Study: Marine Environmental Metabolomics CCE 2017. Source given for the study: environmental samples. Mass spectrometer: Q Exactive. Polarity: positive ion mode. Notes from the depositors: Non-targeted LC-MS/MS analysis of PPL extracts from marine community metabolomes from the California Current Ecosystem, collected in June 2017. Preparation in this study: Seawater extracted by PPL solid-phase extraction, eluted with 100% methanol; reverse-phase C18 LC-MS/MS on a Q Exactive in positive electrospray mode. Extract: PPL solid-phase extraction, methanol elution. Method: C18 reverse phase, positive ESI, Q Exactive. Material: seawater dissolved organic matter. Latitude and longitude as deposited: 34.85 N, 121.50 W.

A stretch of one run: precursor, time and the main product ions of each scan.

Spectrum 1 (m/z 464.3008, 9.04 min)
(464.3015; 100),
(98.0966; 76),
(446.2911; 30),
(210.1493; 11),
(428.2813; 10),
(228.1595; 6),
(150.1284; 3),
(148.1123; 3),
(446.3534; 1),
(93.0699; 1)

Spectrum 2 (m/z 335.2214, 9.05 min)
(335.2214; 100),
(317.2122; 45),
(133.1014; 34),
(95.0857; 33),
(119.0858; 32),
(299.1999; 30),
(109.1013; 29),
(107.0860; 29),
(155.1070; 28),
(145.1017; 28)

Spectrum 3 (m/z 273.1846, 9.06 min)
(273.1849; 100),
(171.1172; 24),
(255.1748; 23),
(231.1751; 23),
(213.1639; 19),
(157.1015; 18),
(215.1438; 15),
(229.1588; 14),
(175.1123; 14),
(119.0857; 13)

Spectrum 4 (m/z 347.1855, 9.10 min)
(347.1849; 100),
(301.1800; 45),
(255.1745; 38),
(283.1695; 32),
(159.1171; 28),
(183.1172; 26),
(239.1799; 19),
(329.1745; 18),
(199.1122; 18),
(171.1177; 16)

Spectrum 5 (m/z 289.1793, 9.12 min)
(289.1795; 100),
(271.1697; 58),
(97.0650; 35),
(109.0649; 35),
(171.1173; 25),
(229.1594; 22),
(133.1012; 21),
(145.1017; 21),
(185.1323; 19),
(159.1169; 19)

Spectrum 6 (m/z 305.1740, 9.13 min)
(305.1736; 100),
(163.0757; 73),
(287.1642; 54),
(125.0964; 24),
(107.0857; 22),
(259.1698; 16),
(109.0647; 16),
(287.2002; 15),
(159.1171; 13),
(245.1533; 12)

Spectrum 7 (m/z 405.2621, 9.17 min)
(107.0858; 100),
(105.0700; 96),
(95.0858; 94),
(145.1016; 57),
(157.1018; 54),
(123.0806; 53),
(121.1013; 50),
(83.0495; 49),
(369.2430; 47),
(93.0701; 46)

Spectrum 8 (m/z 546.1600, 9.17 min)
(546.1636; 100),
(510.1868; 98),
(474.2109; 48),
(456.2000; 4),
(140.0685; 3),
(107.0860; 3),
(307.1182; 3),
(486.6666; 2),
(151.1107; 2),
(119.0853; 2)

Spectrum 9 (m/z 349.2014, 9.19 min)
(349.1995; 100),
(185.0967; 67),
(157.1016; 56),
(203.1072; 51),
(199.1118; 50),
(331.1901; 49),
(85.1014; 39),
(107.0856; 36),
(217.1228; 36),
(105.0699; 36)

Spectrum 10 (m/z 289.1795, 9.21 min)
(289.1794; 100),
(271.1691; 41),
(151.0757; 34),
(109.0649; 28),
(243.1747; 20),
(119.0857; 20),
(109.1012; 19),
(145.1015; 19),
(107.0858; 16),
(185.1331; 16)

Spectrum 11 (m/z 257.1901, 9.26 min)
(257.1905; 100),
(143.0857; 98),
(199.1485; 87),
(183.1174; 38),
(173.1328; 35),
(157.1016; 30),
(239.1802; 29),
(95.0858; 25),
(201.1275; 22),
(171.1172; 22)

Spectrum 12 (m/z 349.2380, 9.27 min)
(349.2386; 100),
(107.0858; 91),
(257.1905; 86),
(215.1796; 84),
(331.1905; 83),
(159.1172; 69),
(173.1329; 66),
(203.1069; 66),
(239.1791; 63),
(185.0964; 61)

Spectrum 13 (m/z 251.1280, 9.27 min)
(109.0651; 100),
(173.0965; 91),
(145.1014; 50),
(191.1070; 47),
(209.1175; 34),
(93.0701; 33),
(109.1014; 29),
(95.0493; 27),
(251.1263; 26),
(111.0807; 18)

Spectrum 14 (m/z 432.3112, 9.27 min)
(414.3017; 100),
(96.0808; 67),
(94.0652; 46),
(432.3127; 26),
(396.2909; 25),
(93.0701; 21),
(121.0649; 18),
(107.0856; 17),
(205.1228; 17),
(150.1279; 16)

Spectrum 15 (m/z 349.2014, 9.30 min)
(349.1996; 100),
(107.0857; 66),
(257.1540; 53),
(331.1904; 52),
(189.1275; 47),
(157.1016; 46),
(185.0959; 43),
(203.1068; 42),
(285.1852; 39),
(95.0857; 34)

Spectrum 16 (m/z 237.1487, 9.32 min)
(113.0235; 100),
(237.1485; 22),
(121.1013; 17),
(125.1327; 14),
(219.1384; 13),
(85.0286; 10),
(173.1327; 9),
(83.0858; 7),
(137.0599; 4),
(201.1274; 4)

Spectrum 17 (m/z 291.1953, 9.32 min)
(291.1946; 100),
(273.1852; 79),
(173.1326; 35),
(171.1176; 31),
(159.1164; 31),
(119.0859; 29),
(157.1018; 29),
(233.1538; 28),
(133.1013; 27),
(107.0859; 27)

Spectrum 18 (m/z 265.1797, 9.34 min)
(247.1696; 100),
(219.1749; 61),
(229.1591; 56),
(201.1640; 24),
(145.1015; 21),
(159.1172; 20),
(211.1485; 19),
(189.1277; 19),
(179.1069; 16),
(178.0991; 15)

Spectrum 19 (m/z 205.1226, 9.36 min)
(205.1226; 100),
(159.1172; 54),
(145.1015; 27),
(187.1121; 25),
(113.9637; 22),
(163.1123; 17),
(131.9745; 17),
(131.0858; 14),
(107.0855; 14),
(119.0859; 14)

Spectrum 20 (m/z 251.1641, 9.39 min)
(233.1540; 100),
(109.1014; 47),
(151.0758; 17),
(177.0913; 17),
(123.1171; 17),
(215.1438; 16),
(95.0857; 15),
(251.1635; 14),
(119.0856; 13),
(133.1014; 13)

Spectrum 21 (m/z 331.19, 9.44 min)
(331.1888; 100),
(313.1795; 22),
(105.0338; 18),
(285.1850; 13),
(107.0858; 12),
(193.0861; 12),
(267.1745; 10),
(145.1014; 10),
(312.9857; 10),
(133.1014; 9)

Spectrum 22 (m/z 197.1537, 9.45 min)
(141.0912; 100),
(123.0806; 88),
(95.0857; 75),
(197.1538; 18),
(99.0806; 15),
(81.0702; 8),
(151.1486; 4),
(109.1014; 3),
(179.1070; 2),
(93.0700; 2)

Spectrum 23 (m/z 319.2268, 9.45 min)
(301.2162; 100),
(319.2271; 76),
(173.1328; 44),
(121.1014; 40),
(301.1799; 38),
(191.1432; 33),
(245.1544; 28),
(109.1015; 26),
(145.1014; 25),
(95.0857; 24)

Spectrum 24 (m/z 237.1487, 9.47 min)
(161.1327; 100),
(219.1385; 88),
(159.1172; 86),
(205.1227; 84),
(237.1483; 40),
(191.1433; 35),
(177.1278; 23),
(133.1013; 22),
(119.0857; 22),
(121.1013; 20)

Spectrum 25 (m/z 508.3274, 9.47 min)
(104.1071; 100),
(508.3282; 78),
(132.1021; 24),
(178.1077; 5),
(86.0967; 4)

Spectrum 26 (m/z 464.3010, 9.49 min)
(109.1014; 100),
(428.2813; 99),
(135.1170; 98),
(151.1121; 70),
(446.2916; 69),
(121.1014; 68),
(159.1171; 60),
(171.1169; 57),
(107.0856; 57),
(185.1330; 55)

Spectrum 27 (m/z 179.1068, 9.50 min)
(119.0857; 100),
(91.0544; 63),
(179.1070; 61),
(147.0807; 53),
(95.0856; 40),
(109.0649; 32),
(105.0700; 19),
(161.0965; 19),
(151.1121; 15),
(99.0442; 13)

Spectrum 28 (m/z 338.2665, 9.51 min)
(338.2645; 100),
(320.2267; 13),
(321.2076; 13),
(303.1953; 12),
(321.1696; 10),
(119.0854; 9),
(109.1014; 8),
(275.2025; 8),
(124.0065; 7),
(95.0854; 7)

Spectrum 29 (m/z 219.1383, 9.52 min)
(219.1385; 100),
(159.1171; 16),
(177.0913; 12),
(173.1326; 10),
(204.1150; 9),
(145.1012; 8),
(135.0806; 8),
(107.0856; 8),
(201.1277; 8),
(131.0861; 7)

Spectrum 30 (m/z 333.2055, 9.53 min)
(333.2064; 100),
(315.1959; 30),
(119.0856; 19),
(159.1174; 19),
(287.2002; 18),
(173.1330; 17),
(297.1850; 15),
(109.1013; 14),
(95.0860; 14),
(81.0702; 13)

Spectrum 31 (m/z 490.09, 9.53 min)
(454.1158; 100),
(490.0946; 92),
(418.1392; 78),
(382.1631; 33),
(102.0550; 4),
(95.0856; 4),
(121.1018; 4),
(143.0861; 4),
(189.8370; 4),
(99.0438; 3)

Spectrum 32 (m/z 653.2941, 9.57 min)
(653.2932; 100),
(531.2723; 71),
(549.2828; 55),
(635.2832; 12),
(421.1986; 11),
(491.2419; 6),
(465.2268; 3),
(509.2496; 2),
(329.1728; 2),
(575.2603; 1)

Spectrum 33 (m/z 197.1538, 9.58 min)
(141.0912; 100),
(123.0807; 89),
(95.0857; 71),
(137.1327; 54),
(155.1432; 48),
(197.1539; 32),
(81.0701; 23),
(83.0857; 22),
(113.9639; 13),
(99.0805; 12)

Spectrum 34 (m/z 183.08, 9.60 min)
(105.0337; 100),
(113.9639; 79),
(131.9745; 40),
(183.0808; 21),
(159.9695; 18),
(141.9588; 11),
(90.9479; 6),
(154.9905; 5),
(95.0493; 5),
(118.9675; 2)

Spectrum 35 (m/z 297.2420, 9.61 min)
(135.1170; 100),
(107.0856; 59),
(121.1013; 45),
(95.0857; 42),
(109.1015; 34),
(191.1794; 33),
(93.0700; 32),
(81.0704; 30),
(147.1172; 19),
(145.1013; 18)

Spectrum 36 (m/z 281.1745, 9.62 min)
(147.0807; 100),
(165.0913; 93),
(235.1697; 92),
(281.1753; 91),
(263.1646; 87),
(253.1798; 47),
(217.1594; 41),
(119.0859; 36),
(149.0965; 29),
(249.1500; 29)

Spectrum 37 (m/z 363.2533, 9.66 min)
(199.1120; 100),
(217.1229; 66),
(171.1172; 48),
(363.2537; 47),
(95.0856; 44),
(157.1015; 43),
(147.1172; 40),
(107.0859; 39),
(119.0859; 37),
(145.1017; 36)

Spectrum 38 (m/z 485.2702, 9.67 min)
(285.2425; 100),
(139.0157; 34),
(405.2411; 13),
(95.0857; 6),
(485.2726; 6),
(213.0528; 6),
(177.0315; 5),
(85.1015; 4),
(109.1014; 4),
(81.0702; 4)

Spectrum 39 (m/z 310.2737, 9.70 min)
(81.0702; 100),
(95.0857; 57),
(86.0603; 47),
(292.2638; 45),
(119.0857; 26),
(145.1013; 22),
(109.1013; 21),
(105.0701; 20),
(79.0546; 20),
(121.1014; 19)

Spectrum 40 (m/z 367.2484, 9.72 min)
(109.1014; 100),
(181.0865; 22),
(85.1014; 20),
(81.0703; 13),
(83.0495; 13),
(133.1013; 12),
(95.0858; 12),
(123.1169; 11),
(121.1013; 11),
(95.0492; 10)

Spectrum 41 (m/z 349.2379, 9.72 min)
(215.1800; 100),
(257.1902; 90),
(239.1799; 56),
(229.1955; 55),
(173.1328; 44),
(349.2376; 42),
(159.1172; 40),
(145.1015; 37),
(133.1014; 33),
(131.0857; 31)

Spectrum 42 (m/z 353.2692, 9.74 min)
(85.1014; 100),
(317.2477; 26),
(299.2368; 17),
(287.2368; 17),
(161.1327; 16),
(173.1328; 14),
(185.1328; 13),
(187.1484; 11),
(159.1171; 11),
(105.0701; 10)

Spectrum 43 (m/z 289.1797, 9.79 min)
(289.1791; 100),
(271.1692; 41),
(189.1274; 25),
(171.1172; 18),
(145.1014; 17),
(107.0855; 16),
(185.1331; 16),
(159.1172; 16),
(243.1750; 16),
(229.1593; 15)

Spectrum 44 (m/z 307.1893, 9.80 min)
(307.1881; 100),
(289.1802; 12),
(261.1854; 11),
(95.0855; 7),
(107.0858; 6),
(121.1013; 6),
(149.0961; 6),
(145.1012; 5),
(249.1480; 5),
(119.0856; 5)

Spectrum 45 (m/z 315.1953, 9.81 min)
(315.1942; 100),
(297.1848; 22),
(157.1016; 8),
(95.0857; 8),
(306.2605; 8),
(81.0702; 8),
(109.1014; 8),
(107.0859; 8),
(133.1015; 8),
(145.1017; 8)

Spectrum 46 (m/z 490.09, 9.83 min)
(454.1166; 100),
(490.0931; 90),
(418.1399; 79),
(382.1628; 19),
(125.0599; 4),
(76.0397; 4),
(142.0867; 4),
(133.1014; 4),
(81.0702; 3),
(200.0923; 3)

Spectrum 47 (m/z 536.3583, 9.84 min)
(104.1071; 100),
(536.3596; 81),
(132.1021; 23),
(178.1077; 6),
(86.0966; 4)

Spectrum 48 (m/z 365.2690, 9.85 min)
(97.1014; 100),
(173.1328; 60),
(185.1328; 41),
(329.2476; 39),
(161.1328; 39),
(109.1014; 35),
(131.0858; 34),
(95.0857; 34),
(145.1015; 30),
(119.0859; 30)

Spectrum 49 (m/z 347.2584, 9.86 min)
(173.1328; 100),
(145.1013; 96),
(97.1013; 95),
(119.0857; 75),
(133.1015; 71),
(185.1326; 69),
(109.1011; 68),
(159.1178; 68),
(157.1016; 67),
(347.2600; 66)

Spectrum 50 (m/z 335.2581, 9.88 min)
(287.2366; 100),
(119.0857; 78),
(145.1012; 73),
(317.2479; 70),
(173.1329; 64),
(299.2365; 55),
(159.1171; 55),
(133.1014; 54),
(199.1483; 53),
(107.0858; 53)

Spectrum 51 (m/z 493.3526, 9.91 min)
(241.1437; 100),
(109.1013; 73),
(107.0857; 46),
(95.0859; 44),
(123.1170; 41),
(133.1019; 41),
(223.1319; 39),
(121.1014; 38),
(81.0703; 35),
(159.1172; 34)

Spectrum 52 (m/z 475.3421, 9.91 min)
(109.1013; 100),
(107.0858; 62),
(95.0858; 61),
(121.1011; 57),
(81.0702; 48),
(93.0701; 46),
(223.1337; 44),
(119.0857; 42),
(159.1175; 42),
(127.1121; 41)

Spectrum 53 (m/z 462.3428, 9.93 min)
(462.3439; 100),
(104.1072; 96),
(132.1022; 22),
(95.0858; 2),
(107.0858; 2),
(119.0862; 2),
(81.0701; 1),
(109.1018; 1),
(86.0968; 1),
(183.1178; 1)

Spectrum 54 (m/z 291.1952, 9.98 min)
(191.1433; 100),
(291.1952; 54),
(273.1853; 19),
(135.0807; 13),
(123.0808; 12),
(121.1013; 10),
(119.0854; 10),
(109.1012; 9),
(95.0857; 9),
(173.1325; 9)

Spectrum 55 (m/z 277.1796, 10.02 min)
(165.0550; 100),
(147.0443; 75),
(221.1177; 49),
(203.1069; 20),
(259.1698; 6),
(277.1795; 5),
(119.0494; 2),
(89.0599; 2),
(95.0858; 2),
(119.0858; 2)

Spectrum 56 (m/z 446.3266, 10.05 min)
(98.0966; 100),
(446.3274; 60),
(428.3167; 33),
(210.1493; 27),
(228.1598; 15),
(410.3067; 8),
(236.1496; 5),
(150.1282; 3),
(148.1120; 2),
(83.0495; 2)

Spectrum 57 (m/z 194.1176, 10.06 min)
(194.1178; 100),
(149.0964; 51),
(135.0443; 47),
(121.1015; 13),
(95.0492; 10),
(138.0912; 9),
(177.0917; 8),
(93.0700; 7),
(111.9684; 6),
(121.0645; 5)

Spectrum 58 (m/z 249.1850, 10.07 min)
(249.1843; 100),
(133.1013; 39),
(93.0700; 39),
(121.1016; 33),
(95.0856; 32),
(147.1171; 32),
(119.0857; 31),
(175.1122; 30),
(189.1281; 28),
(189.1642; 27)

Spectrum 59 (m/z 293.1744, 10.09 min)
(237.1124; 100),
(209.1176; 64),
(181.0501; 37),
(275.2008; 30),
(293.1744; 25),
(191.1073; 23),
(95.0856; 19),
(153.0553; 19),
(219.1753; 16),
(107.0857; 14)

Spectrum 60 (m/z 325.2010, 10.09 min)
(209.1176; 100),
(237.1125; 93),
(269.1384; 20),
(293.1746; 8),
(153.0548; 8),
(181.0496; 5),
(191.1070; 5),
(111.0442; 5),
(325.2056; 4),
(251.1279; 3)
